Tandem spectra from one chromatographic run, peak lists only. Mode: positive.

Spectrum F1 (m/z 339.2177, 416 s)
339.218 915
307.148 369
289.137 325
249.105 539
232.137 238
231.095 131
209.073 394
203.115 999
191.064 406
174.094 776
154.078 333
151.031 187
134.063 134
133.020 214

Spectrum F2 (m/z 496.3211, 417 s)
496.322 999
494.579 16
478.334 12
475.298 13
467.818 23
467.317 35
446.785 11
307.151 15
252.133 15
223.114 45
194.092 31
184.076 58
174.076 11
104.110 27

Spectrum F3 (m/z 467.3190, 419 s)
467.319 999
465.313 17
464.813 48
464.306 64
435.288 9
405.224 9
347.178 9
307.153 10
289.138 10
249.104 15
232.137 10
203.116 9
184.075 13
174.095 12

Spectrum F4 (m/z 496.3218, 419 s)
496.323 999
477.238 18
475.800 18
475.300 39
467.818 15
467.316 35
446.279 19
347.181 20
289.138 18
252.135 18
223.113 20
209.073 14
194.092 29
184.076 44

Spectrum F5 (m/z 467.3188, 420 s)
467.319 999
465.312 20
464.812 42
464.309 59
463.267 8
405.223 9
347.177 12
307.149 6
289.139 7
249.105 7
232.139 14
203.115 16
184.076 6

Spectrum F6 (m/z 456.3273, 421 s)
447.299 262
429.289 196
389.257 319
385.215 308
371.247 210
367.201 197
359.254 195
331.214 245
313.203 294
184.076 999
175.134 277
125.001 200
117.094 444
104.109 276

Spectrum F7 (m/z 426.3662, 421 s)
426.366 999
385.212 39
371.216 55
367.293 121
367.201 55
353.208 112
335.194 37
324.332 154
265.257 37
184.076 179
144.105 128
125.003 42
104.111 58
85.031 705

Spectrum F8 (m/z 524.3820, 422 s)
524.382 239
506.371 47
341.312 60
185.080 66
184.077 999
125.002 56
104.109 246
86.099 46

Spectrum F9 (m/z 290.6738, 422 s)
228.983 138
216.981 225
198.973 210
190.968 133
184.076 999
180.959 205
172.956 187
154.944 142
149.016 127
136.935 232
131.003 212
125.002 142
112.993 201
104.109 713

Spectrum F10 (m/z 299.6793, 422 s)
228.982 301
216.983 263
210.971 180
198.971 244
190.966 239
184.076 999
172.955 280
154.944 328
149.015 191
136.933 309
131.004 276
125.003 170
112.993 226
104.109 490

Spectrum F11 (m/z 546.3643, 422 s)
546.364 195
543.858 41
543.357 52
506.370 97
489.296 42
488.293 280
487.289 999
342.316 49
341.312 202
184.077 74
146.984 172
104.109 561
86.098 69

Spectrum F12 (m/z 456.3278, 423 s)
448.302 187
447.302 609
429.289 244
390.258 271
389.258 899
385.221 180
371.248 487
331.215 680
313.206 470
233.182 189
184.076 999
175.136 318
117.092 820
104.108 501

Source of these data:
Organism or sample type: Mus musculus
Instrument: impact
Preparation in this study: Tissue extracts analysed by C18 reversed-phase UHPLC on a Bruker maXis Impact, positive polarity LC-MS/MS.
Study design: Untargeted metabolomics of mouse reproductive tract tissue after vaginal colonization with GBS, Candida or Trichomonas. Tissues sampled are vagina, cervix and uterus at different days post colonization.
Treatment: Candida colonization
Material: vagina
Method: C18 RP-UHPLC positive maXis Impact
